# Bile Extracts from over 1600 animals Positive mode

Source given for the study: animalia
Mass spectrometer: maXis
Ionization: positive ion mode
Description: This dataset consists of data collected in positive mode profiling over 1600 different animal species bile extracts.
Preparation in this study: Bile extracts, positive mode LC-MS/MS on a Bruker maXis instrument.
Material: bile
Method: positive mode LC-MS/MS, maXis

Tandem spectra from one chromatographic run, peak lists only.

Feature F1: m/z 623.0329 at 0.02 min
BIG PEAKS (>50%) | 540.007, 623.031
MID-SIZE PEAKS (15-50%) | 393.968, 413.974, 415.972, 455.987, 475.993, 477.988, 558.017
SMALL PEAKS (<15%) | 125.988, 245.936, 287.947, 289.944, 290.924, 291.939, 311.944, 329.955, 331.953, 333.948, 351.961, 352.942, 353.954, 395.970, 416.958, 457.985, 478.989, 541.010, 559.025

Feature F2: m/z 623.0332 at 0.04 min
BIG PEAKS (>50%) | 540.008, 623.033
MID-SIZE PEAKS (15-50%) | 393.972, 413.976, 455.987, 475.992, 477.990, 541.011, 558.018
SMALL PEAKS (<15%) | 125.994, 245.934, 269.938, 287.948, 289.942, 290.928, 309.950, 311.948, 329.957, 331.952, 333.949, 351.958, 353.960, 395.966, 415.974, 416.955, 457.984, 478.988, 559.022

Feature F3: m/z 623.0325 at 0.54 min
BIG PEAKS (>50%) | 540.006, 623.032
MID-SIZE PEAKS (15-50%) | 393.968, 413.977, 455.990, 475.995, 477.988, 558.019
SMALL PEAKS (<15%) | 125.991, 269.935, 274.932, 287.947, 289.945, 290.929, 292.921, 311.946, 329.958, 331.950, 333.944, 349.962, 351.962, 353.951, 371.969, 373.961, 415.974, 457.979, 478.994, 541.008

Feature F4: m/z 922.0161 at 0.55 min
BIG PEAKS (>50%) | 922.014
SMALL PEAKS (<15%) | 744.413

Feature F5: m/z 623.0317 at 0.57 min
BIG PEAKS (>50%) | 540.006, 623.033
MID-SIZE PEAKS (15-50%) | 393.970, 455.988, 475.994, 477.988, 558.020
SMALL PEAKS (<15%) | 204.974, 247.927, 248.982, 269.936, 287.946, 289.944, 291.944, 329.958, 331.951, 333.944, 351.961, 352.947, 353.955, 373.969, 395.964, 413.977, 415.973, 457.982, 478.993, 541.007, 559.023

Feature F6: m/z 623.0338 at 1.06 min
BIG PEAKS (>50%) | 540.006, 623.031
MID-SIZE PEAKS (15-50%) | 393.968, 455.987, 475.996, 477.989, 558.018
SMALL PEAKS (<15%) | 125.991, 204.971, 248.982, 287.948, 289.941, 292.921, 329.958, 331.951, 351.956, 352.942, 353.948, 373.968, 394.971, 395.959, 413.977, 415.973, 457.984, 476.995, 478.989, 541.008, 559.022

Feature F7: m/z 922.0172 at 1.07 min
BIG PEAKS (>50%) | 922.010
SMALL PEAKS (<15%) | 179.103, 301.158, 678.969, 789.967

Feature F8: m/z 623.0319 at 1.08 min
BIG PEAKS (>50%) | 540.005, 623.030
MID-SIZE PEAKS (15-50%) | 393.971, 413.975, 455.986, 475.993, 477.988, 558.016
SMALL PEAKS (<15%) | 125.991, 269.937, 289.945, 290.925, 291.940, 311.942, 329.956, 331.954, 333.947, 349.965, 351.961, 353.952, 373.966, 395.966, 411.980, 415.973, 457.987, 478.985, 541.012, 559.021

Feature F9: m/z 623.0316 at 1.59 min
BIG PEAKS (>50%) | 540.006, 623.033
MID-SIZE PEAKS (15-50%) | 393.971, 455.985, 475.992, 477.989, 558.020
SMALL PEAKS (<15%) | 125.990, 287.949, 289.943, 290.928, 291.937, 329.963, 331.953, 351.963, 352.947, 353.950, 373.955, 391.975, 395.964, 413.979, 414.972, 415.972, 416.961, 457.980, 478.989, 541.007

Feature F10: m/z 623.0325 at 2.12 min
BIG PEAKS (>50%) | 540.005, 623.031
MID-SIZE PEAKS (15-50%) | 393.972, 415.975, 455.989, 475.996, 477.989, 558.018
SMALL PEAKS (<15%) | 125.992, 204.974, 269.934, 287.949, 289.942, 290.933, 291.938, 309.952, 331.955, 333.945, 351.959, 353.949, 391.971, 411.976, 413.978, 457.985, 478.989, 541.009

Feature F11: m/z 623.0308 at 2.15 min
BIG PEAKS (>50%) | 540.006, 623.032
MID-SIZE PEAKS (15-50%) | 393.970, 455.986, 475.994, 477.990, 558.016
SMALL PEAKS (<15%) | 125.990, 274.932, 289.940, 290.928, 291.941, 292.921, 331.954, 333.954, 351.961, 352.953, 353.953, 373.968, 391.978, 395.964, 413.979, 415.970, 416.960, 457.983, 478.987, 541.008, 559.016

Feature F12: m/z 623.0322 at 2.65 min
BIG PEAKS (>50%) | 540.006, 623.031
MID-SIZE PEAKS (15-50%) | 393.970, 455.990, 475.994, 477.991, 558.018
SMALL PEAKS (<15%) | 125.990, 269.938, 287.943, 289.940, 291.937, 292.931, 329.954, 331.954, 351.960, 353.959, 373.968, 395.974, 413.975, 414.968, 415.968, 457.979, 478.990, 539.898, 541.013

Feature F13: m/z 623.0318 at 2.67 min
BIG PEAKS (>50%) | 540.007, 623.032
MID-SIZE PEAKS (15-50%) | 393.972, 455.987, 475.995, 477.987, 558.018
SMALL PEAKS (<15%) | 245.934, 269.935, 287.947, 289.943, 290.929, 309.952, 329.957, 331.952, 333.947, 351.959, 352.940, 353.954, 373.958, 395.968, 413.975, 415.968, 416.960, 457.981, 478.992, 541.005, 559.017

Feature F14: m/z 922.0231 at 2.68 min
BIG PEAKS (>50%) | 301.073, 922.020
SMALL PEAKS (<15%) | 129.057, 279.094, 295.204, 302.070, 303.056, 563.895, 695.986, 742.296

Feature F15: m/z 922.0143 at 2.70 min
BIG PEAKS (>50%) | 301.066, 922.011
SMALL PEAKS (<15%) | 222.076, 303.061, 421.217, 594.925

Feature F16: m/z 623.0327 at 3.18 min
BIG PEAKS (>50%) | 540.006, 623.033
MID-SIZE PEAKS (15-50%) | 393.967, 415.971, 455.989, 475.995, 477.989, 558.016
SMALL PEAKS (<15%) | 204.974, 245.940, 269.939, 287.951, 289.940, 290.925, 291.944, 329.956, 331.956, 333.950, 351.959, 353.957, 373.956, 391.973, 411.978, 413.976, 416.952, 457.975, 478.987, 541.008

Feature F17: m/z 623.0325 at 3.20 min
BIG PEAKS (>50%) | 540.007, 623.033
MID-SIZE PEAKS (15-50%) | 393.971, 455.985, 475.993, 477.989, 558.018
SMALL PEAKS (<15%) | 125.990, 269.935, 274.933, 287.948, 289.939, 290.930, 291.942, 329.958, 331.953, 333.948, 351.959, 353.958, 373.961, 395.968, 411.979, 413.977, 415.972, 457.987, 478.983, 541.009, 559.014

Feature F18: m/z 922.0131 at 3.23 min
BIG PEAKS (>50%) | 922.020
SMALL PEAKS (<15%) | 244.988, 250.915, 484.778

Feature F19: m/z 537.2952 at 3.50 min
BIG PEAKS (>50%) | 537.297
MID-SIZE PEAKS (15-50%) | 412.281
SMALL PEAKS (<15%) | 147.998, 162.106, 171.123, 183.113, 185.129, 209.076, 218.956, 249.158, 346.234, 371.308, 393.077, 393.287, 394.254, 394.274, 412.342, 413.282, 519.294, 521.250

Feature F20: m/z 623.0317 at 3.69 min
BIG PEAKS (>50%) | 540.007, 623.032
MID-SIZE PEAKS (15-50%) | 393.972, 415.974, 455.988, 475.989, 477.989, 558.016
SMALL PEAKS (<15%) | 269.936, 287.947, 289.943, 290.928, 291.940, 311.948, 331.952, 349.965, 351.958, 353.957, 373.965, 394.966, 395.961, 413.978, 455.940, 457.988, 476.993, 478.989, 494.007, 541.008

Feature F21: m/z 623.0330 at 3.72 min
BIG PEAKS (>50%) | 540.005, 623.034
MID-SIZE PEAKS (15-50%) | 393.969, 413.977, 455.986, 475.991, 477.988, 558.014
SMALL PEAKS (<15%) | 245.934, 269.937, 287.940, 289.943, 290.925, 291.939, 309.948, 329.955, 331.956, 333.947, 349.959, 351.958, 353.954, 373.964, 391.978, 395.969, 415.967, 457.987, 478.988, 541.010

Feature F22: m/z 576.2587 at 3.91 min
BIG PEAKS (>50%) | 576.258
MID-SIZE PEAKS (15-50%) | 574.233
SMALL PEAKS (<15%) | 107.051, 142.927, 209.128, 283.260

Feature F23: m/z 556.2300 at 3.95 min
BIG PEAKS (>50%) | 556.232
MID-SIZE PEAKS (15-50%) | 554.243
SMALL PEAKS (<15%) | 148.005, 177.012, 208.067, 209.130, 213.166, 227.147, 241.159, 319.237, 333.221, 335.191, 335.968, 337.209, 337.246, 351.236, 354.168, 393.208, 462.257, 476.224, 482.201, 500.191, 500.229, 518.201, 520.209, 522.234, 536.246, 550.229

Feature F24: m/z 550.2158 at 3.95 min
BIG PEAKS (>50%) | 550.215
MID-SIZE PEAKS (15-50%) | 148.007, 409.230, 532.212
SMALL PEAKS (<15%) | 133.099, 147.121, 290.020, 374.229, 391.225, 427.167, 427.229, 435.302, 460.243, 462.301, 498.191, 499.219, 500.202, 532.137, 534.245

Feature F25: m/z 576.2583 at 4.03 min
BIG PEAKS (>50%) | 576.257
SMALL PEAKS (<15%) | 120.062, 143.121, 145.104, 164.110, 169.984, 187.151, 211.147, 220.009, 249.098, 251.167, 256.020, 263.181, 264.020, 325.243, 460.234, 474.193, 501.286, 574.244

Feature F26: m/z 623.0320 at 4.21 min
BIG PEAKS (>50%) | 540.008, 623.030
MID-SIZE PEAKS (15-50%) | 393.965, 413.978, 415.973, 455.991, 475.994, 477.988, 558.017
SMALL PEAKS (<15%) | 204.973, 248.978, 269.936, 289.938, 290.928, 291.941, 292.922, 307.949, 331.958, 333.953, 351.960, 353.957, 373.961, 391.976, 414.966, 457.986, 476.990, 478.976, 541.008

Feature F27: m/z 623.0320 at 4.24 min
BIG PEAKS (>50%) | 540.007, 623.031
MID-SIZE PEAKS (15-50%) | 393.970, 413.977, 455.985, 475.994, 477.988, 558.018
SMALL PEAKS (<15%) | 245.938, 248.977, 269.938, 287.942, 289.942, 290.927, 291.940, 329.956, 331.952, 333.951, 351.957, 353.955, 371.964, 373.965, 395.964, 415.973, 457.982, 478.979, 541.008, 559.014

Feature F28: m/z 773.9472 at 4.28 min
BIG PEAKS (>50%) | 462.266
MID-SIZE PEAKS (15-50%) | 337.252, 463.270, 480.276, 498.287
SMALL PEAKS (<15%) | 319.243, 338.255, 464.268, 481.280, 482.278, 499.291, 500.291, 516.298, 517.305

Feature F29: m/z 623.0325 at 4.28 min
BIG PEAKS (>50%) | 540.006, 623.033
MID-SIZE PEAKS (15-50%) | 393.970, 413.977, 415.973, 455.988, 475.992, 477.991, 558.016
SMALL PEAKS (<15%) | 287.946, 289.942, 290.930, 291.940, 331.953, 351.962, 353.957, 373.965, 395.966, 457.982, 478.985, 541.009, 559.026

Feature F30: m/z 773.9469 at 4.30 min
BIG PEAKS (>50%) | 462.266
MID-SIZE PEAKS (15-50%) | 337.252, 463.268, 480.276, 498.288
SMALL PEAKS (<15%) | 319.241, 338.255, 464.267, 465.272, 481.282, 482.282, 499.290, 500.289, 516.299, 517.301

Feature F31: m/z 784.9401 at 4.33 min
BIG PEAKS (>50%) | 462.266, 538.280
MID-SIZE PEAKS (15-50%) | 337.249, 463.271, 480.279, 498.285, 520.269, 539.277
SMALL PEAKS (<15%) | 319.241, 338.257, 395.256, 413.259, 414.254, 462.179, 464.270, 481.281, 482.289, 484.242, 499.301, 502.257, 503.264, 516.304, 517.290, 520.205, 521.279, 522.255, 538.189, 540.277

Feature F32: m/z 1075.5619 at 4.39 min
BIG PEAKS (>50%) | 560.266
MID-SIZE PEAKS (15-50%) | 538.283, 561.265
SMALL PEAKS (<15%) | 462.276, 463.269, 464.269, 485.253, 502.284, 520.277, 539.249, 539.287, 542.259, 554.222, 555.237, 560.096, 560.146, 561.164, 562.262, 562.392, 563.274, 618.218, 644.045, 1067.380

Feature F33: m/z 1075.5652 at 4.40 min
BIG PEAKS (>50%) | 560.263
MID-SIZE PEAKS (15-50%) | 538.268, 538.284, 561.269
SMALL PEAKS (<15%) | 413.252, 484.250, 502.242, 520.239, 520.268, 539.293, 540.277, 554.242, 558.213, 560.150, 561.126, 561.173, 562.276, 698.143, 1073.288, 1073.500, 1075.565

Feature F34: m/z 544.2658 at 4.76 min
BIG PEAKS (>50%) | 544.268
SMALL PEAKS (<15%) | 125.999, 171.113, 242.004, 461.324, 462.322, 525.291, 526.258, 542.253

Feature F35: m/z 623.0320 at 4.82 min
BIG PEAKS (>50%) | 540.006, 623.031
MID-SIZE PEAKS (15-50%) | 393.971, 413.980, 455.988, 475.993, 477.991, 541.006, 558.017
SMALL PEAKS (<15%) | 125.992, 269.936, 287.943, 289.944, 290.928, 291.937, 311.949, 331.952, 333.949, 351.958, 353.956, 373.964, 395.961, 415.970, 457.977, 476.994, 477.922, 478.988, 559.019

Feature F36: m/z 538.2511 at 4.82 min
BIG PEAKS (>50%) | 538.247
MID-SIZE PEAKS (15-50%) | 502.238, 520.243
SMALL PEAKS (<15%) | 147.996, 163.154, 197.143, 395.260, 475.341, 484.250, 486.250, 503.227, 503.273, 504.203, 520.115, 520.158, 521.190, 521.256, 522.219

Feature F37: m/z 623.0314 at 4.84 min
BIG PEAKS (>50%) | 540.006, 623.034
MID-SIZE PEAKS (15-50%) | 393.973, 455.988, 475.992, 477.987, 558.018
SMALL PEAKS (<15%) | 125.992, 245.942, 247.937, 269.938, 287.941, 289.937, 290.929, 291.934, 329.958, 331.956, 333.953, 351.959, 352.950, 353.959, 373.965, 413.977, 415.975, 457.985, 478.986, 541.014, 559.014

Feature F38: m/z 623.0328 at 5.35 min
BIG PEAKS (>50%) | 540.006, 623.031
MID-SIZE PEAKS (15-50%) | 393.968, 455.989, 475.993, 477.987, 558.019
SMALL PEAKS (<15%) | 204.969, 247.935, 248.979, 269.937, 287.946, 289.942, 290.922, 291.940, 309.952, 331.951, 333.946, 351.960, 352.944, 373.964, 395.963, 413.981, 414.955, 415.972, 457.987, 541.008, 559.021

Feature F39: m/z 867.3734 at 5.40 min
BIG PEAKS (>50%) | 453.164
MID-SIZE PEAKS (15-50%) | 454.170, 455.170
SMALL PEAKS (<15%) | 134.995, 402.969, 437.194, 453.024, 453.079, 455.098, 456.172, 595.067

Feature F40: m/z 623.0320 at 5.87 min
BIG PEAKS (>50%) | 540.006, 623.035
MID-SIZE PEAKS (15-50%) | 331.954, 393.975, 415.974, 455.982, 475.994, 477.990, 558.018
SMALL PEAKS (<15%) | 125.991, 269.936, 287.948, 289.946, 290.926, 291.939, 309.939, 311.942, 329.964, 349.960, 351.962, 352.939, 353.958, 354.943, 395.966, 413.976, 457.983, 478.988, 541.013

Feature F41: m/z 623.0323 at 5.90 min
BIG PEAKS (>50%) | 540.005, 623.033
MID-SIZE PEAKS (15-50%) | 331.953, 393.972, 415.971, 455.986, 475.994, 477.992, 541.014, 558.016
SMALL PEAKS (<15%) | 287.947, 289.939, 290.929, 291.943, 292.924, 311.944, 329.962, 333.948, 351.958, 352.948, 353.959, 373.967, 395.968, 413.961, 457.975, 477.913, 478.963, 478.993

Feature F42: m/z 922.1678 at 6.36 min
BIG PEAKS (>50%) | 301.142
SMALL PEAKS (<15%) | 135.002, 160.974, 218.926, 226.942, 301.058, 301.088, 302.133, 303.136, 354.106, 420.840, 644.024, 645.016, 665.147

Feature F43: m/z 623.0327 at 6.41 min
BIG PEAKS (>50%) | 540.004, 623.032
MID-SIZE PEAKS (15-50%) | 393.972, 413.975, 455.988, 475.994, 477.991, 558.016
SMALL PEAKS (<15%) | 125.991, 204.970, 243.939, 287.947, 289.943, 290.922, 311.952, 331.955, 333.950, 351.957, 353.957, 373.965, 395.968, 411.986, 415.971, 457.975, 478.987, 539.890, 539.931, 541.007

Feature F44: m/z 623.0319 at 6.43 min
BIG PEAKS (>50%) | 477.989, 540.004, 623.032
MID-SIZE PEAKS (15-50%) | 393.974, 415.971, 455.984, 475.995, 558.016
SMALL PEAKS (<15%) | 125.990, 269.933, 287.948, 289.943, 290.918, 311.957, 331.951, 333.934, 351.959, 353.955, 371.969, 391.970, 394.966, 413.980, 414.961, 457.989, 478.996, 541.015, 557.929, 559.017

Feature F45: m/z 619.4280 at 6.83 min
BIG PEAKS (>50%) | 540.003
MID-SIZE PEAKS (15-50%) | 331.951, 393.970, 413.976, 415.971, 455.983, 475.994, 477.986, 558.016
SMALL PEAKS (<15%) | 248.985, 267.942, 269.944, 285.951, 287.940, 289.946, 309.952, 311.945, 329.955, 333.944, 351.955, 353.957, 373.962, 391.973, 395.970, 416.961, 457.978, 478.978, 541.002

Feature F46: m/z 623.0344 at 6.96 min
BIG PEAKS (>50%) | 540.008, 623.032
MID-SIZE PEAKS (15-50%) | 393.971, 455.989, 475.984, 477.984, 558.020
SMALL PEAKS (<15%) | 245.935, 269.934, 287.940, 289.951, 290.927, 291.940, 292.923, 329.965, 331.953, 333.943, 351.960, 353.946, 373.949, 395.962, 411.988, 413.977, 415.970, 457.987, 476.985, 478.979, 541.010

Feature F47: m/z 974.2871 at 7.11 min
BIG PEAKS (>50%) | 353.262, 644.013
MID-SIZE PEAKS (15-50%) | 226.951, 353.217, 354.271
SMALL PEAKS (<15%) | 135.007, 156.991, 158.962, 200.951, 216.922, 274.107, 327.224, 362.850, 454.139, 566.895, 599.543, 643.906, 645.008

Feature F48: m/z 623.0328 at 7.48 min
BIG PEAKS (>50%) | 540.004, 623.031
MID-SIZE PEAKS (15-50%) | 393.970, 415.973, 455.982, 475.992, 477.992, 558.015
SMALL PEAKS (<15%) | 206.970, 269.937, 287.946, 289.944, 291.927, 309.955, 331.958, 333.949, 349.967, 351.957, 353.952, 373.968, 395.958, 413.973, 414.953, 416.959, 457.979, 478.983, 541.006, 559.024

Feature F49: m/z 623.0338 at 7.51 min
BIG PEAKS (>50%) | 540.003, 623.026
MID-SIZE PEAKS (15-50%) | 393.970, 455.988, 475.994, 477.992, 558.009
SMALL PEAKS (<15%) | 125.986, 287.948, 289.945, 290.924, 291.937, 292.898, 331.952, 333.957, 349.972, 351.956, 352.950, 394.974, 413.970, 415.976, 457.992, 477.919, 478.971, 539.893, 541.010, 558.958, 559.027

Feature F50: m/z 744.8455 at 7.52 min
BIG PEAKS (>50%) | 184.070, 200.953
SMALL PEAKS (<15%) | 123.121, 135.004, 158.968, 185.073, 249.242, 270.982, 336.924, 468.812, 514.891, 605.556, 677.178

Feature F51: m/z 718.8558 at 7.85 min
BIG PEAKS (>50%) | 184.075
MID-SIZE PEAKS (15-50%) | 174.952, 242.944, 378.897
SMALL PEAKS (<15%) | 121.030, 135.002, 176.048, 185.068, 200.946, 226.955, 244.975, 310.930, 336.923, 378.958, 598.866
